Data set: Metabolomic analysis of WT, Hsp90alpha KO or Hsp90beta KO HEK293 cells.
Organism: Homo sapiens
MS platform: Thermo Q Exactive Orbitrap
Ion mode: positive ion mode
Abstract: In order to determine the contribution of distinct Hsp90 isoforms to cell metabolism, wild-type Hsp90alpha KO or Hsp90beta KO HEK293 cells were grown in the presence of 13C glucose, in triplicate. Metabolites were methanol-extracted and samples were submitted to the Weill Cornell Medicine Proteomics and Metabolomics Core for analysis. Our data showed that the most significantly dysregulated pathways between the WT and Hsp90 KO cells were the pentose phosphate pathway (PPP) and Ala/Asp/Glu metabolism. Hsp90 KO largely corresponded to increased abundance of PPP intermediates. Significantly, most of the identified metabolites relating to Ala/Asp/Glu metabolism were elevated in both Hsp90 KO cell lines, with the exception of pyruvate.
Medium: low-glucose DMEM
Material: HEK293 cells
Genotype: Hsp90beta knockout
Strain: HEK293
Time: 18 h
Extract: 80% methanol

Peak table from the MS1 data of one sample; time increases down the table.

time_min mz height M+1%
11.65 396.123 4.4e4 -
11.65 291.640 2.7e4 -
11.67 285.069 2.8e5 -
11.67 410.140 2.2e5 -
11.67 337.123 2.2e5 -
11.67 268.102 1.9e5 -
11.67 209.103 1.5e5 -
11.67 330.065 1.3e5 -
11.67 319.161 1.2e5 -
11.67 505.142 1.2e5 -
11.67 932.180 9.3e4 -
11.67 910.201 8.4e4 -
11.67 197.165 8.2e4 -
11.67 511.162 7.3e4 -
11.67 926.155 7.3e4 -
11.67 275.052 6.2e4 -
11.67 168.077 5.3e4 -
11.67 158.117 5.3e4 -
11.67 159.157 5.2e4 -
11.67 199.044 4.9e4 -
11.67 339.130 4.6e4 -
11.69 168.065 3.8e5 11
11.69 187.079 1.5e5 -
11.69 475.160 1.5e5 -
11.69 280.102 9.3e4 -
11.69 150.085 8.3e4 -
11.69 346.027 7.0e4 -
11.69 395.119 6.0e4 -
11.69 498.145 5.9e4 -
11.69 227.060 5.9e4 -
11.69 340.080 5.7e4 -
11.69 373.137 5.4e4 -
11.69 93.065 5.1e4 -
11.69 77.317 5.0e4 -
11.69 488.138 4.8e4 -
11.69 249.063 4.7e4 -
11.69 169.133 4.4e4 -
11.69 653.107 4.2e4 -
11.69 288.138 4.0e4 -
11.71 491.153 4.0e5 -
11.71 165.051 3.3e5 -
11.71 171.113 3.1e5 -
11.71 258.109 2.8e5 -
11.71 129.066 2.5e5 -
11.71 613.158 2.2e5 22
11.71 103.086 2.2e5 -
11.71 105.042 2.0e5 -
11.71 207.097 2.0e5 -
11.71 202.180 1.9e5 -
11.71 182.081 1.7e5 -
11.71 140.002 1.2e5 -
11.71 195.088 1.2e5 -
11.71 513.135 1.1e5 -
11.71 175.119 1.0e5 -
11.71 170.092 1.0e5 -
11.71 133.105 1.0e5 -
11.71 664.115 9.3e4 -
11.71 241.049 9.1e4 -
11.71 137.071 8.5e4 -
11.71 111.092 7.2e4 -
11.71 247.166 6.7e4 -
11.71 139.050 6.7e4 -
11.71 182.032 6.3e4 -
11.71 125.107 6.3e4 -
11.71 508.114 6.2e4 -
11.71 320.065 6.2e4 -
11.71 152.047 6.1e4 -
11.71 222.144 6.0e4 -
11.71 117.102 5.7e4 -
11.71 186.034 5.7e4 -
11.71 191.074 5.6e4 -
11.71 200.023 5.6e4 -
11.71 219.134 5.4e4 -
11.71 173.092 5.2e4 -
11.71 151.086 4.7e4 -
11.71 263.061 4.2e4 -
11.71 192.077 3.8e4 -
11.73 164.055 4.0e5 -
11.73 228.027 7.3e4 -
11.73 226.068 5.6e4 -
11.73 250.024 5.5e4 -
11.73 297.119 4.3e4 -
11.73 113.107 2.7e4 -
11.75 292.102 2.7e5 13
11.75 315.129 1.9e5 -
11.75 540.125 9.3e4 -
11.75 178.071 4.1e4 -
11.75 140.070 3.4e4 -
11.75 245.076 3.1e4 -
11.77 277.139 2.8e5 17
11.77 825.185 8.4e4 -
11.77 831.207 5.7e4 -
11.77 289.161 3.8e4 -
11.77 261.155 3.8e4 -
11.77 142.050 3.6e4 -
11.77 172.169 3.3e4 -
11.77 332.095 3.2e4 -
11.77 333.176 3.1e4 -
11.79 530.151 2.1e5 -
11.79 142.026 1.9e5 -
11.79 261.051 1.2e5 -
11.79 546.113 1.1e5 -
11.79 390.198 1.1e5 -
11.79 301.170 8.4e4 -
11.79 338.115 7.3e4 -
11.79 152.037 6.2e4 -
11.79 527.141 5.8e4 -
11.79 75.100 4.0e4 -
11.79 485.154 3.4e4 -
11.79 383.122 2.9e4 -
11.81 262.139 3.2e5 -
11.81 406.140 2.3e5 -
11.81 428.122 1.1e5 -
11.81 461.136 8.3e4 -
11.81 467.124 6.2e4 -
11.81 482.120 5.6e4 -
11.81 181.163 4.2e4 -
11.81 164.120 3.3e4 -
11.81 135.101 2.9e4 -
11.81 172.133 2.8e4 -
11.81 282.035 2.8e4 -
11.83 261.030 1.8e5 -
11.83 260.053 1.8e5 -
11.83 320.021 1.4e5 -
11.83 88.021 1.2e5 -
11.83 206.077 1.1e5 -
11.83 248.067 6.8e4 -
11.83 260.114 6.1e4 -
11.83 501.061 5.6e4 -
11.83 295.150 5.4e4 -
11.83 483.089 4.3e4 -
11.83 284.085 4.3e4 -
11.83 302.048 3.8e4 -
11.83 157.097 3.5e4 -
11.83 532.157 3.2e4 -
11.83 102.131 3.1e4 -
11.85 175.053 8.2e4 -
11.85 434.161 7.7e4 -
11.85 735.165 7.5e4 -
11.85 267.038 6.9e4 -
11.85 535.081 6.6e4 -
11.85 364.093 5.5e4 -
11.85 140.011 4.8e4 -
11.85 210.062 4.0e4 -
11.85 186.112 2.9e4 -
11.87 276.155 3.8e5 14
11.87 224.073 3.1e5 -
11.87 173.021 2.1e5 -
11.87 486.107 9.7e4 -
11.87 286.021 7.4e4 -
11.87 541.108 4.9e4 -
11.87 417.091 4.3e4 -
11.87 381.103 4.2e4 -
11.87 177.069 3.7e4 -
11.87 234.133 3.3e4 -
11.89 456.092 2.9e5 15
11.89 176.031 2.2e5 -
11.89 513.099 1.1e5 -
11.89 309.165 1.1e5 -
11.89 450.105 1.0e5 -
11.89 234.076 9.6e4 -
11.89 437.120 7.9e4 -
11.89 206.085 6.5e4 -
11.89 158.081 6.2e4 -
11.89 97.076 5.8e4 -
11.89 322.016 5.1e4 -
11.89 165.113 5.0e4 -
11.89 160.043 5.0e4 -
11.89 259.092 4.6e4 -
11.89 229.227 4.5e4 -
11.89 278.994 4.2e4 -
11.89 359.121 4.0e4 -
11.89 188.176 3.6e4 -
11.89 249.999 3.2e4 -
11.89 138.086 3.0e4 -
11.91 343.191 2.9e5 -
11.91 187.071 2.6e5 11
11.91 255.064 2.0e5 -
11.91 242.077 1.8e5 -
11.91 315.185 1.5e5 -
11.91 337.171 1.4e5 -
11.91 261.119 9.3e4 -
11.91 207.088 6.7e4 -
11.91 353.062 6.6e4 -
11.91 124.059 5.3e4 -
11.91 236.113 4.2e4 -
11.91 724.134 3.7e4 -
11.91 260.812 3.7e4 -
11.93 730.161 1.1e5 26
11.93 409.073 8.7e4 -
11.93 228.098 4.4e4 -
11.93 175.776 4.2e4 -
11.93 162.112 4.2e4 -
11.93 199.169 4.1e4 -
11.93 155.118 3.5e4 -
11.93 220.118 3.1e4 -
11.95 519.127 3.9e5 20
11.95 198.037 3.7e5 -
11.95 856.181 2.7e5 46
11.95 220.083 2.1e5 -
